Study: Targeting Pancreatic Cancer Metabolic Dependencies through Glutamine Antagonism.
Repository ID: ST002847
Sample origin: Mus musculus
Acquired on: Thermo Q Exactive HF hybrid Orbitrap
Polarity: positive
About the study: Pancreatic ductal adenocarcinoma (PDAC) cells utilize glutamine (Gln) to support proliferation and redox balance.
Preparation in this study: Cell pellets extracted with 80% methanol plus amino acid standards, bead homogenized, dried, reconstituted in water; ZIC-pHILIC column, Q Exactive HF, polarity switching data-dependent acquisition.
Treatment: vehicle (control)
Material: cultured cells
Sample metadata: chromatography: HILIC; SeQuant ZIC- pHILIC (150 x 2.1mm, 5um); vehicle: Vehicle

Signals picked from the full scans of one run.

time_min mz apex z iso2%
7.39 139.149 4.3e4 - -
7.39 176.066 3.3e4 - -
7.39 221.091 3.2e4 - -
7.41 139.089 4.2e4 - -
7.41 141.123 3.9e4 - -
7.43 121.985 1.6e5 - -
7.43 132.075 6.4e4 - -
7.45 133.099 4.3e4 - -
7.45 173.128 4.0e4 - -
7.47 78.082 1.2e5 - -
7.47 122.007 1.2e5 - -
7.47 126.077 8.3e4 - -
7.47 196.121 6.5e4 - -
7.47 178.107 3.8e4 - -
7.50 194.084 1.8e5 - -
7.50 190.107 1.5e5 - -
7.52 309.041 7.8e4 - -
7.52 332.095 6.8e4 - -
7.52 212.062 5.3e4 - -
7.52 200.048 5.2e4 - -
7.54 122.009 1.5e5 - -
7.54 243.206 4.2e4 - -
7.54 515.411 4.0e4 - -
7.57 219.097 1.6e5 - -
7.57 78.072 1.5e5 - -
7.57 78.083 1.5e5 - -
7.57 137.103 1.0e5 - -
7.57 204.056 8.6e4 - -
7.57 842.661 7.2e4 - -
7.57 313.051 6.3e4 - -
7.57 372.150 4.5e4 - -
7.57 113.107 4.4e4 - -
7.57 261.126 4.3e4 - -
7.59 575.122 1.4e5 - -
7.59 653.323 1.1e5 - -
7.59 129.105 8.2e4 - -
7.59 137.425 7.8e4 - -
7.59 561.154 7.2e4 - -
7.59 136.698 7.1e4 - -
7.59 193.134 5.5e4 - -
7.59 578.272 4.7e4 - -
7.59 184.060 4.0e4 - -
7.59 244.190 4.0e4 - -
7.61 78.081 2.0e5 - -
7.61 78.059 1.6e5 - -
7.61 78.093 6.5e4 - -
7.61 812.669 5.7e4 - -
7.61 204.087 4.7e4 - -
7.61 817.703 4.2e4 - -
7.61 210.087 3.6e4 - -
7.61 170.096 3.1e4 - -
7.63 121.984 1.9e5 - -
7.63 78.070 1.7e5 - -
7.63 121.962 1.5e5 - -
7.63 122.005 1.5e5 - -
7.63 121.983 1.3e5 - -
7.63 487.945 1.2e5 - -
7.63 78.079 7.2e4 - -
7.63 121.940 6.5e4 - -
7.63 145.050 5.7e4 - -
7.63 145.049 5.6e4 - -
7.63 366.209 3.2e4 - -
7.65 78.071 1.7e5 - -
7.65 308.046 9.5e4 - -
7.65 763.600 6.9e4 - -
7.65 142.086 6.6e4 - -
7.65 122.029 6.4e4 - -
7.65 212.206 6.3e4 - -
7.65 843.663 5.5e4 - -
7.65 654.327 4.1e4 - -
7.65 439.192 4.1e4 - -
7.65 487.769 3.9e4 - -
7.65 141.139 3.3e4 - -
7.68 78.059 2.2e5 - -
7.68 122.006 2.1e5 - -
7.68 212.151 1.9e5 - -
7.68 94.040 1.0e5 - -
7.68 78.047 7.6e4 - -
7.68 269.167 4.1e4 - -
7.68 211.984 4.1e4 - -
7.68 121.919 3.8e4 - -
7.70 78.081 1.7e5 - -
7.70 136.064 1.6e5 - -
7.70 136.698 1.1e5 - -
7.70 487.936 9.8e4 - -
7.70 137.394 9.8e4 - -
7.70 78.091 8.5e4 - -
7.70 78.076 7.0e4 - -
7.70 121.994 6.4e4 - -
7.70 748.584 3.6e4 - -
7.70 121.969 3.4e4 - -
7.70 422.183 3.0e4 - -
7.72 373.212 2.3e5 - -
7.72 122.007 2.2e5 - -
7.72 78.070 2.0e5 - -
7.72 270.084 1.4e5 - -
7.72 78.048 7.3e4 - -
7.72 128.071 5.6e4 - -
7.72 78.075 5.6e4 - -
7.72 488.123 4.9e4 - -
7.72 216.862 4.4e4 - -
7.72 78.036 3.2e4 - -
7.74 121.963 1.9e5 - -
7.74 171.076 1.3e5 - -
7.74 746.421 1.3e5 - -
7.74 178.072 1.2e5 - -
7.74 116.071 1.2e5 - -
7.74 137.065 1.1e5 - -
7.74 400.181 8.6e4 - -
7.74 78.093 8.3e4 - -
7.74 760.619 7.7e4 - -
7.74 122.030 7.0e4 - -
7.74 121.990 6.8e4 - -
7.74 137.026 6.6e4 - -
7.74 78.086 6.5e4 - -
7.74 168.090 5.7e4 - -
7.74 122.011 4.8e4 - -
7.74 217.107 4.6e4 - -
7.76 122.008 2.1e5 - -
7.76 136.988 1.8e5 - -
7.76 78.071 1.8e5 - -
7.76 136.667 1.7e5 - -
7.76 137.426 1.6e5 - -
7.76 78.061 1.5e5 - -
7.76 136.668 1.1e5 3 -
7.76 487.953 8.3e4 - -
7.76 163.079 7.8e4 - -
7.76 121.941 6.9e4 - -
7.76 137.078 6.9e4 - -
7.76 78.062 6.7e4 - -
7.76 212.828 6.7e4 - -
7.76 141.123 5.7e4 - -
7.76 121.998 5.6e4 - -
7.76 137.311 3.5e4 - -
7.76 93.817 3.4e4 - -
7.76 129.066 3.4e4 - -
7.78 78.082 1.8e5 - -
7.78 121.964 1.4e5 - -
7.78 480.174 1.3e5 - -
7.78 78.083 9.1e4 - -
7.78 407.198 7.3e4 - -
7.78 373.714 7.0e4 - -
7.78 80.050 6.5e4 - -
7.78 78.087 6.2e4 - -
7.78 132.129 6.2e4 - -
7.78 136.932 5.9e4 - -
7.78 195.123 5.7e4 - -
7.78 78.077 5.2e4 - -
7.78 133.099 5.0e4 - -
7.78 78.088 5.0e4 - -
7.78 372.035 4.9e4 - -
7.78 376.046 4.9e4 - -
7.78 136.038 4.8e4 - -
7.78 122.018 4.6e4 - -
7.78 89.055 4.3e4 - -
7.78 292.066 3.5e4 - -
7.78 576.126 3.4e4 - -
7.78 93.818 3.3e4 - -
7.78 96.045 3.0e4 - -
7.81 121.983 2.1e5 - -
7.81 122.007 1.6e5 - -
7.81 121.996 6.6e4 - -
7.81 373.061 6.4e4 - -
7.81 83.061 6.0e4 - -
7.81 141.066 4.8e4 - -
7.81 93.815 3.6e4 - -
7.83 78.082 1.9e5 - -
7.83 78.059 1.9e5 - -
7.83 78.070 1.8e5 - -
7.83 69.071 1.4e5 - -
7.83 78.048 6.6e4 - -
7.83 121.992 6.3e4 - -
7.83 137.105 6.0e4 - -
7.83 121.979 5.3e4 - -
7.83 78.084 5.2e4 - -
7.83 122.001 4.9e4 - -
7.85 121.962 1.8e5 - -
7.85 78.081 1.4e5 - -
7.85 78.073 6.5e4 - -
7.85 761.621 4.3e4 - -
7.87 74.087 1.4e5 - -
7.87 103.956 1.2e5 - -
7.87 122.000 4.6e4 - -
7.87 747.571 4.3e4 - -
7.87 82.052 3.9e4 - -
7.87 487.761 3.7e4 - -
7.87 92.095 3.5e4 - -
7.87 314.170 3.3e4 - -
7.87 515.411 3.2e4 - -
7.90 122.007 1.7e5 - -
7.90 121.964 1.4e5 - -
7.90 78.059 1.3e5 - -
7.90 78.093 5.2e4 - -
7.90 79.042 5.1e4 - -
7.90 121.995 4.7e4 - -
7.90 838.559 3.0e4 - -
7.92 280.263 3.5e4 - -
7.94 121.985 1.4e5 - -
7.94 127.073 1.2e5 - -
7.94 816.644 6.6e4 - -
7.94 78.093 4.0e4 - -
7.94 473.177 3.4e4 - -
7.94 214.126 3.0e4 - -
7.94 319.054 3.0e4 - -
7.94 298.346 2.9e4 - -
7.96 211.983 7.2e4 - -
7.96 313.051 3.3e4 - -
7.98 189.087 5.8e4 - -
8.01 88.076 1.6e5 - -
8.01 531.406 3.0e4 - -
8.03 212.039 1.9e5 - -
8.03 212.149 1.4e5 - -
8.03 278.612 1.1e5 - -
8.03 256.263 3.4e4 - -
8.03 169.076 3.3e4 - -
8.03 202.180 3.2e4 - -
8.03 758.602 3.2e4 - -
8.03 843.664 3.1e4 - -
8.06 121.984 1.5e5 - -
8.06 156.036 8.1e4 - -
8.06 200.036 6.4e4 - -
8.06 144.081 4.9e4 - -
8.06 280.139 3.2e4 - -
8.08 102.055 1.8e5 - -
8.08 87.027 1.1e5 - -
8.08 156.107 8.3e4 - -
8.08 815.697 7.0e4 - -
8.08 166.107 6.4e4 - -
8.08 201.087 5.3e4 - -
8.08 150.091 4.5e4 - -
8.08 835.663 3.1e4 - -
8.11 121.962 1.0e5 - -
8.11 78.081 8.6e4 - -
8.11 108.060 7.2e4 - -
8.11 211.426 5.4e4 - -
8.11 212.766 4.7e4 - -
8.11 151.058 4.4e4 - -
8.11 138.078 3.7e4 - -
8.14 121.984 1.4e5 - -
8.14 157.071 1.2e5 - -
8.14 78.058 1.0e5 - -
8.14 78.070 1.0e5 - -
8.14 111.059 7.4e4 - -
8.14 146.060 7.3e4 - -
8.14 159.091 4.2e4 - -
8.14 89.042 4.0e4 - -
8.14 121.940 3.2e4 - -
8.14 289.640 3.1e4 - -
8.14 176.038 3.0e4 - -
8.16 78.082 9.3e4 - -
8.16 156.037 7.9e4 - -
8.16 164.092 7.9e4 - -
8.16 118.087 5.7e4 - -
8.16 160.097 4.3e4 - -
8.16 150.092 3.9e4 - -
8.16 411.122 3.2e4 - -
8.16 138.019 3.0e4 - -
8.18 212.151 1.8e5 - -
8.18 212.040 1.6e5 - -
8.18 122.007 9.1e4 - -
8.18 156.108 8.5e4 - -
8.18 118.065 6.7e4 - -
8.18 227.079 4.5e4 - -
8.18 194.022 3.2e4 - -
8.20 148.060 1.8e5 - -
8.20 129.102 1.1e5 - -
8.20 121.962 1.0e5 - -
8.20 795.605 3.3e4 - -
8.22 106.050 1.3e5 - -
8.22 121.982 1.2e5 - -
8.22 121.959 7.7e4 - -
8.22 322.186 5.1e4 - -
8.22 261.144 3.1e4 - -
8.24 212.039 1.7e5 - -
8.24 121.983 1.1e5 - -
8.24 161.092 7.2e4 - -
8.24 122.005 7.0e4 - -
8.24 385.254 3.6e4 - -
8.24 284.160 3.5e4 - -
8.27 212.149 1.3e5 - -
8.27 84.081 4.6e4 - -
8.27 252.048 3.5e4 - -
8.27 212.131 3.2e4 - -
8.29 121.040 5.9e4 - -
8.31 294.180 4.9e4 - -
8.33 78.058 7.3e4 - -
8.33 146.060 3.2e4 - -
8.35 78.081 7.6e4 - -
8.35 140.053 7.3e4 - -
8.35 78.070 6.9e4 - -
8.37 227.114 1.1e5 - -
8.37 144.065 9.3e4 - -
8.37 168.065 5.5e4 - -
8.37 455.165 5.4e4 - -
8.40 126.055 5.1e4 - -
8.42 222.097 1.1e5 - -
8.42 121.984 9.9e4 - -
8.42 111.056 7.1e4 - -
8.42 96.045 6.0e4 - -
8.42 112.029 5.7e4 - -
8.42 487.948 3.7e4 - -
8.44 145.985 1.4e5 - -
8.44 78.058 6.8e4 - -
8.44 94.040 3.2e4 - -
8.46 282.048 1.6e5 - -
8.48 509.158 1.4e5 - -
8.48 121.962 7.2e4 - -
8.48 160.060 3.3e4 - -
8.48 348.065 3.1e4 - -
8.48 288.056 3.0e4 - -
8.51 157.061 2.1e5 - -
8.51 113.048 1.1e5 - -
8.51 191.102 9.9e4 - -
8.51 78.070 7.1e4 - -
8.53 252.048 4.9e4 - -
8.53 217.106 3.0e4 - -
8.55 212.151 2.0e5 1 -
8.55 130.050 1.6e5 - -
8.55 224.112 7.9e4 - -
8.55 121.962 7.2e4 - -
8.55 307.042 6.9e4 - -
8.55 211.367 6.7e4 - -
8.55 78.081 6.2e4 - -
8.55 78.059 5.1e4 - -
8.55 170.117 3.3e4 - -
8.55 74.061 3.0e4 - -
8.57 487.939 5.0e4 - -
8.57 112.072 4.8e4 - -
8.62 395.141 1.5e5 1 -
8.62 205.118 5.6e4 - -
8.62 194.048 4.4e4 - -
8.62 405.198 4.0e4 - -
8.64 128.953 8.8e4 - -
8.64 339.619 3.4e4 - -
8.66 236.072 2.1e5 - -
8.66 229.154 9.7e4 - -
8.66 295.128 6.7e4 - -
8.66 212.149 6.4e4 - -
8.66 78.067 6.2e4 - -
8.66 120.066 4.4e4 - -
8.66 212.062 4.1e4 - -
8.66 198.124 4.0e4 - -
8.66 217.068 3.9e4 - -
8.66 70.066 3.8e4 - -
8.66 424.185 3.5e4 - -
8.68 130.050 8.8e4 - -
8.68 83.061 7.4e4 - -
8.68 78.079 6.9e4 - -
8.68 100.112 4.8e4 - -
8.68 121.966 3.5e4 - -
8.70 193.134 4.9e4 - -
8.72 78.079 6.7e4 - -
8.72 215.102 4.4e4 - -
8.72 212.034 4.3e4 - -
8.72 152.091 3.0e4 - -
8.75 190.012 2.0e5 - -
8.75 153.054 9.1e4 - -
8.75 221.113 7.1e4 - -
8.75 122.002 6.6e4 - -
8.75 78.055 6.5e4 - -
8.75 121.957 5.2e4 - -
8.75 252.048 4.4e4 - -
8.77 288.202 1.9e5 1 -
8.77 129.102 1.3e5 - -
8.77 257.124 1.0e5 - -
8.77 385.125 8.5e4 - -
8.77 212.827 5.2e4 - -
8.77 166.975 3.3e4 - -
8.79 325.087 4.6e4 - -
8.79 236.081 3.3e4 - -
8.79 217.107 3.0e4 - -
8.81 88.076 1.0e5 - -
8.81 786.162 8.1e4 1 -
8.81 212.148 6.3e4 - -
8.81 163.133 5.9e4 - -
8.81 125.107 4.7e4 - -
8.81 268.103 4.4e4 - -
8.81 110.035 3.0e4 - -
8.83 78.079 5.9e4 - -
8.83 129.066 4.9e4 - -
8.83 212.128 3.3e4 - -
8.85 212.152 1.5e5 - -
8.88 170.092 1.0e5 - -
8.88 127.050 8.8e4 - -
8.88 240.109 7.5e4 - -
8.88 78.056 6.7e4 - -
8.88 257.074 4.8e4 - -
8.90 121.980 1.3e5 - -
8.90 78.067 8.9e4 - -
8.90 121.958 8.1e4 - -
8.90 260.196 7.5e4 - -
8.90 212.206 6.3e4 - -
8.90 212.766 4.8e4 - -
8.90 171.138 4.3e4 - -
8.90 148.097 3.7e4 - -
8.90 188.092 3.4e4 - -
8.90 348.069 3.0e4 - -
8.92 212.150 1.9e5 - -
8.92 122.002 9.2e4 - -
8.92 188.054 8.6e4 - -
